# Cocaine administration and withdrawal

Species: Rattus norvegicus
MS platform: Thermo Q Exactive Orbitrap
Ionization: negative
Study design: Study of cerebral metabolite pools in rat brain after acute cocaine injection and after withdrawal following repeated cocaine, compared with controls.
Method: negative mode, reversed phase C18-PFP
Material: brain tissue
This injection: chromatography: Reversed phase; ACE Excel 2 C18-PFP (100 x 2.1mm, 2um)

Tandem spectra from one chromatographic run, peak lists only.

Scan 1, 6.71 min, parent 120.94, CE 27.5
minor (up to 20%)	77.01
major (over 20%)	121.02

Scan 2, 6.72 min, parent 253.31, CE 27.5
minor (up to 20%)	209.03, 233.95, 235.91, 245.04, 253.04
major (over 20%)	234.98

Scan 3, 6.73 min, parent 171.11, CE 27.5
minor (up to 20%)	58.77, 109.16, 125.01, 126.30, 127.83, 151.99, 153.94
major (over 20%)	126.99, 152.99, 170.96

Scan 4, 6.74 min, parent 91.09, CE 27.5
minor (up to 20%)	58.93, 70.97, 89.06
major (over 20%)	90.92

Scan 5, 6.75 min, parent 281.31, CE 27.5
minor (up to 20%)	236.25, 264.17, 267.11
major (over 20%)	208.94, 237.01, 237.85, 262.91, 271.66, 272.53, 281.13

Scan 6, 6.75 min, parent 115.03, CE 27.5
minor (up to 20%)	58.91, 71.04, 96.98
major (over 20%)	114.93

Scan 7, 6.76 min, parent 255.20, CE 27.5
minor (up to 20%)	95.13, 198.70, 210.64, 237.75, 238.97, 247.01
major (over 20%)	236.78, 245.90, 255.07

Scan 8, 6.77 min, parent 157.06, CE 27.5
minor (up to 20%)	100.96, 112.22, 113.06, 114.09, 127.01, 127.96, 130.13, 138.24, 138.99
major (over 20%)	157.09

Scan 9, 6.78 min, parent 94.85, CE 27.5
minor (up to 20%)	93.91
major (over 20%)	94.86

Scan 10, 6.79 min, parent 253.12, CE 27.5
minor (up to 20%)	112.56, 208.94, 231.56, 244.01
major (over 20%)	234.07, 234.99, 236.09, 252.97

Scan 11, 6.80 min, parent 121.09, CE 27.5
minor (up to 20%)	77.00
major (over 20%)	120.96

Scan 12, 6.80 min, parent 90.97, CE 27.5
minor (up to 20%)	59.03, 70.94, 88.95
major (over 20%)	90.97

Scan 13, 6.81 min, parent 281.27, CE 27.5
minor (up to 20%)	193.17, 260.47, 271.27
major (over 20%)	149.08, 236.97, 258.92, 262.91, 271.92, 272.57, 281.63

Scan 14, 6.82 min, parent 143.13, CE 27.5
minor (up to 20%)	81.02, 82.87, 96.90, 99.02, 99.89, 113.96, 124.98
major (over 20%)	142.98

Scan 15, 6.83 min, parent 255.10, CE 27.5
minor (up to 20%)	192.28, 210.94, 232.85, 235.92, 238.04, 242.47, 246.53
major (over 20%)	236.98, 245.63, 255.17

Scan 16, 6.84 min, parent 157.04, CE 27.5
minor (up to 20%)	96.94, 99.05, 100.81, 110.96, 112.95, 127.98, 129.07, 138.00, 139.04
major (over 20%)	157.03

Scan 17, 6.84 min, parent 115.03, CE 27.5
minor (up to 20%)	59.04, 70.93, 96.95
major (over 20%)	114.95

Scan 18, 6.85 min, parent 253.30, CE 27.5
minor (up to 20%)	126.88, 179.17, 208.16, 209.08, 232.69, 235.77, 243.84
major (over 20%)	234.73, 252.94

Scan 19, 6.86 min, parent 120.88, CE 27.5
minor (up to 20%)	77.06, 92.83
major (over 20%)	120.95

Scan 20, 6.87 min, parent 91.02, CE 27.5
minor (up to 20%)	58.92, 70.99, 88.90
major (over 20%)	91.00

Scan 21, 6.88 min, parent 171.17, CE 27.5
minor (up to 20%)	96.90, 98.94, 124.97, 125.94, 140.94, 149.97, 151.93
major (over 20%)	127.08, 153.04, 171.02

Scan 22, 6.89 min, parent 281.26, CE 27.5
major (over 20%)	208.02, 224.37, 237.03, 259.75, 263.00, 266.18, 267.59, 271.86, 272.89, 281.25

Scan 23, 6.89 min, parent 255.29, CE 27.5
minor (up to 20%)	210.02, 211.14, 232.90, 235.82, 237.93, 243.03, 244.92, 245.77
major (over 20%)	236.96, 255.30

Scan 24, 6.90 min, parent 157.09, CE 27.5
minor (up to 20%)	95.00, 100.89, 111.03, 111.98, 113.03, 128.15, 129.09, 137.89, 138.91
major (over 20%)	157.10

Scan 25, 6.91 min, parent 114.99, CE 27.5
minor (up to 20%)	71.02, 97.00
major (over 20%)	114.95

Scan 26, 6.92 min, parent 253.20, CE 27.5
minor (up to 20%)	208.97, 230.13, 231.27, 235.72, 239.97, 243.14, 243.96
major (over 20%)	234.10, 234.87, 253.24

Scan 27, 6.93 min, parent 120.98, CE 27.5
minor (up to 20%)	76.89
major (over 20%)	120.89

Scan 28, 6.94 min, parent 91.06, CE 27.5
minor (up to 20%)	58.97, 71.02, 89.02
major (over 20%)	90.97

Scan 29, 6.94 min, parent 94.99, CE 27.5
major (over 20%)	94.86

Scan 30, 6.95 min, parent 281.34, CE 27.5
minor (up to 20%)	236.83, 254.80, 260.18, 261.93
major (over 20%)	249.11, 262.83, 263.79, 264.44, 271.93, 281.30

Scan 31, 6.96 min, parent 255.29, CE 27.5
minor (up to 20%)	211.07, 233.95, 237.75, 245.12, 245.93
major (over 20%)	236.87, 255.19

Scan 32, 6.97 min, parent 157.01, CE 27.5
minor (up to 20%)	111.02, 112.14, 113.09, 128.06, 139.09
major (over 20%)	157.04

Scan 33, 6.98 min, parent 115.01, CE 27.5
minor (up to 20%)	59.05, 71.02
major (over 20%)	115.00

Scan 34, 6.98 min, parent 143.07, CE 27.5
minor (up to 20%)	70.98, 83.10, 98.15, 99.02, 99.90, 112.92, 114.03, 115.06, 124.95
major (over 20%)	143.15

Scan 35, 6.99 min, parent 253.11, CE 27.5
minor (up to 20%)	161.19, 235.47, 236.16, 244.11
major (over 20%)	209.04, 233.87, 234.84, 243.33, 253.12

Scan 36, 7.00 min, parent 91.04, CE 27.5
minor (up to 20%)	58.98, 70.94, 89.02
major (over 20%)	90.96

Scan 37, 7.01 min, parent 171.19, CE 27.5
minor (up to 20%)	82.83, 109.11, 125.02, 125.94, 128.19, 151.96, 153.17, 154.10
major (over 20%)	127.07, 171.07

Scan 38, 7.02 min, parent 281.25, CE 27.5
minor (up to 20%)	137.14, 219.19, 239.34
major (over 20%)	258.62, 259.96, 262.42, 263.24, 271.22, 272.61, 281.24

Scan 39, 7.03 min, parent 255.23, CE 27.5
minor (up to 20%)	210.28, 210.98, 241.82, 245.00, 245.92
major (over 20%)	236.08, 236.77, 237.93, 246.84, 254.93

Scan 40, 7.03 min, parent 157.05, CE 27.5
minor (up to 20%)	99.04, 101.03, 112.17, 113.01, 114.56, 127.00, 128.93, 138.17, 139.03
major (over 20%)	157.10

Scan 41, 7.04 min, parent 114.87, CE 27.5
minor (up to 20%)	58.99, 70.97, 97.00
major (over 20%)	115.01

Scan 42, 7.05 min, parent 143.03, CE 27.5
minor (up to 20%)	98.99, 99.97, 112.97, 115.12, 125.12, 126.19
major (over 20%)	143.11

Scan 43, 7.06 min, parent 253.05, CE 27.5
minor (up to 20%)	207.88, 222.57, 230.14, 238.84, 240.97, 253.25
major (over 20%)	208.95, 231.32, 234.42, 235.09

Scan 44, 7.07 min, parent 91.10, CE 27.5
minor (up to 20%)	58.97, 70.90, 88.91
major (over 20%)	90.90

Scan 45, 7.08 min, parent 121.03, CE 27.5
minor (up to 20%)	76.95
major (over 20%)	120.88

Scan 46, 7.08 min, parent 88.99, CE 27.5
minor (up to 20%)	87.87
major (over 20%)	89.02

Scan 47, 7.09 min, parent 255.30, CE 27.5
minor (up to 20%)	211.14, 212.09, 213.24, 214.11, 234.12, 246.92
major (over 20%)	235.93, 236.97, 245.89, 255.19

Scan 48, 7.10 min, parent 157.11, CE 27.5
minor (up to 20%)	70.98, 84.90, 98.90, 100.98, 112.01, 113.00, 127.04, 129.83, 139.02
major (over 20%)	157.18

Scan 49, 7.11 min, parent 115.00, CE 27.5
minor (up to 20%)	70.86, 85.00, 96.98
major (over 20%)	114.89

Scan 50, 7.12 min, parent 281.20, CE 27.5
minor (up to 20%)	272.77, 281.00
major (over 20%)	209.34, 236.93, 238.16, 257.80, 258.72, 261.95, 263.12, 271.41

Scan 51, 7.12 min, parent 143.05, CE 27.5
minor (up to 20%)	94.87, 97.05, 98.33, 99.06, 99.90, 111.09, 124.95
major (over 20%)	142.99

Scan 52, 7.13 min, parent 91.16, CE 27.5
minor (up to 20%)	59.03, 70.96, 89.05
major (over 20%)	90.99

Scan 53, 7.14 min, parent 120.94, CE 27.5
minor (up to 20%)	77.09, 93.06, 100.86
major (over 20%)	121.05

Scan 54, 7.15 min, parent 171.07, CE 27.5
minor (up to 20%)	96.96, 106.08, 125.04, 126.11, 128.26, 149.97, 154.04
major (over 20%)	127.04, 153.07, 171.04

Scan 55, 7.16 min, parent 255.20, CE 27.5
minor (up to 20%)	210.54, 226.95, 228.14, 233.04, 236.08, 237.95, 241.32
major (over 20%)	236.85, 246.02, 246.99

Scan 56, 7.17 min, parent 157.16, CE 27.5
minor (up to 20%)	100.86, 111.02, 112.93, 113.96, 115.06, 127.87, 128.87, 139.13, 146.79
major (over 20%)	157.08

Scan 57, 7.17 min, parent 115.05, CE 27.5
minor (up to 20%)	58.91, 70.97, 97.09
major (over 20%)	114.96

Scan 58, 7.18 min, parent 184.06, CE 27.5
minor (up to 20%)	73.06, 155.04, 167.23
major (over 20%)	88.86, 109.00, 139.09, 140.03, 140.87, 164.92, 166.30

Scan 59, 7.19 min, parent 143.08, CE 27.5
minor (up to 20%)	81.04, 97.11, 99.02, 111.07, 125.13
major (over 20%)	143.10

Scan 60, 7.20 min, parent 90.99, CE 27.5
minor (up to 20%)	58.98, 70.86, 88.90
major (over 20%)	91.05

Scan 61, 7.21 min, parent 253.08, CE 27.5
minor (up to 20%)	161.23, 182.10, 208.75, 230.93, 231.63, 233.87, 235.84, 243.83
major (over 20%)	234.91, 252.83

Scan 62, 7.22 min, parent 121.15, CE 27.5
minor (up to 20%)	77.01, 88.90, 92.94
major (over 20%)	121.01

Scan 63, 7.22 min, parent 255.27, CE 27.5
minor (up to 20%)	192.29, 210.86, 211.97, 227.19, 233.77, 237.94
major (over 20%)	235.92, 237.02, 246.02, 255.13

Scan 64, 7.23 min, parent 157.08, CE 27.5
minor (up to 20%)	94.95, 99.08, 100.87, 112.89, 126.94, 128.07, 129.20, 138.19, 139.12
major (over 20%)	157.05

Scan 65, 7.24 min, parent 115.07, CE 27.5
minor (up to 20%)	96.96
major (over 20%)	114.92

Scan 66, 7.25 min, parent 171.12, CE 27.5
minor (up to 20%)	82.84, 98.89, 122.93, 125.13, 141.19, 143.15, 152.00
major (over 20%)	127.11, 153.03, 170.91

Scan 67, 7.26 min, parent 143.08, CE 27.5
minor (up to 20%)	96.91, 98.07, 98.99, 124.26, 125.00
major (over 20%)	142.98

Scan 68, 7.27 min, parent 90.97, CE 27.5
minor (up to 20%)	58.96, 70.88, 88.92
major (over 20%)	90.88

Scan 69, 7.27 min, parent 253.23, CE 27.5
minor (up to 20%)	206.95, 226.68, 236.12, 240.42, 245.08
major (over 20%)	209.09, 234.00, 234.92, 244.12, 253.02

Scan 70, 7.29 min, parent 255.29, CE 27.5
minor (up to 20%)	110.78, 211.16, 222.90, 230.80, 235.93
major (over 20%)	233.48, 236.94, 238.01, 246.80, 255.12

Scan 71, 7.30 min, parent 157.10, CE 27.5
minor (up to 20%)	86.93, 95.07, 99.00, 111.07, 111.98, 113.02, 126.91, 138.99
major (over 20%)	157.04

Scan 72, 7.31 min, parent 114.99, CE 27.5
minor (up to 20%)	71.04, 87.03, 96.99
major (over 20%)	114.96

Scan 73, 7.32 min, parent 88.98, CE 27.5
minor (up to 20%)	88.24
major (over 20%)	88.97

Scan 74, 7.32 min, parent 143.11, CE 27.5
minor (up to 20%)	73.06, 96.89, 98.83, 112.98, 124.95
major (over 20%)	143.04

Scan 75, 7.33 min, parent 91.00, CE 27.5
minor (up to 20%)	58.93, 70.94, 89.01
major (over 20%)	90.98

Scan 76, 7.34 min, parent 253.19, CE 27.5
minor (up to 20%)	191.22, 230.40, 231.83, 235.96, 243.11, 244.17, 252.84
major (over 20%)	209.13, 233.81, 234.92

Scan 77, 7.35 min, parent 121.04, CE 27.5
minor (up to 20%)	76.98
major (over 20%)	121.01

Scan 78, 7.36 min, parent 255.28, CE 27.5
minor (up to 20%)	192.31, 227.00, 234.02
major (over 20%)	211.17, 233.31, 236.10, 236.92, 238.03, 246.25, 255.21

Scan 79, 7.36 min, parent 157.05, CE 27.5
minor (up to 20%)	70.91, 83.06, 87.94, 100.88, 111.00, 112.91, 129.05, 139.05
major (over 20%)	157.02

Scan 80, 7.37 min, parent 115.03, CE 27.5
minor (up to 20%)	70.95, 86.02, 96.83
major (over 20%)	114.94

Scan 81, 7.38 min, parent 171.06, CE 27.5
minor (up to 20%)	96.88, 108.91, 125.05, 126.07, 128.17, 140.92, 151.94, 153.04
major (over 20%)	127.10, 171.09

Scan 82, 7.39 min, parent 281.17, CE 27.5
minor (up to 20%)	252.25, 258.86, 267.03
major (over 20%)	260.17, 262.22, 263.23, 268.40, 272.18, 272.93, 281.24

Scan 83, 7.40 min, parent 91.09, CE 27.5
minor (up to 20%)	59.01, 70.87, 88.88
major (over 20%)	90.85

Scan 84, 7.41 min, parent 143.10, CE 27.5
minor (up to 20%)	96.92, 98.84, 101.98, 110.97, 113.06, 113.96, 125.01, 125.86
major (over 20%)	143.03

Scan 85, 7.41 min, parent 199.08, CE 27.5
minor (up to 20%)	103.99, 125.05, 157.05, 162.95, 181.91
major (over 20%)	137.04, 153.93, 155.03, 181.08, 199.11

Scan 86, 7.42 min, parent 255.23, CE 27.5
minor (up to 20%)	193.18, 210.96, 212.37, 236.02, 238.15, 245.89, 247.02
major (over 20%)	232.77, 236.94, 255.13

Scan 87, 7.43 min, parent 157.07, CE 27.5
minor (up to 20%)	98.00, 99.02, 101.04, 110.96, 112.10, 113.01, 128.03, 139.04, 140.22
major (over 20%)	157.07

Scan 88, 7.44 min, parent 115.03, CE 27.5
minor (up to 20%)	70.95, 96.94
major (over 20%)	114.98

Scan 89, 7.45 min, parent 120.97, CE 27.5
minor (up to 20%)	77.00
major (over 20%)	120.90

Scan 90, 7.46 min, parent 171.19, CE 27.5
minor (up to 20%)	58.85, 73.00, 124.96, 143.11, 152.03, 153.10, 154.07, 158.88
major (over 20%)	126.98, 171.03

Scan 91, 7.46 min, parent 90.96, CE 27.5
minor (up to 20%)	58.88, 70.86, 88.91
major (over 20%)	91.00

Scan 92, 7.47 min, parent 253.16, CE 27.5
minor (up to 20%)	153.28, 175.18, 208.87, 228.05, 230.89, 236.00, 239.77, 253.02
major (over 20%)	234.01, 234.89

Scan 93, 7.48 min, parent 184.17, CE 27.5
minor (up to 20%)	122.89, 139.99, 154.86, 168.20
major (over 20%)	89.01, 109.07, 139.14, 141.03, 165.10, 167.09

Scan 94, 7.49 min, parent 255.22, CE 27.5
minor (up to 20%)	108.96, 159.00, 211.08, 226.72, 233.53, 237.98, 245.49, 247.00
major (over 20%)	236.81, 255.21

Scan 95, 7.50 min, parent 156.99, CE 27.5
minor (up to 20%)	83.00, 95.00, 100.91, 110.94, 112.99, 113.95, 127.10, 128.86, 138.94
major (over 20%)	157.07
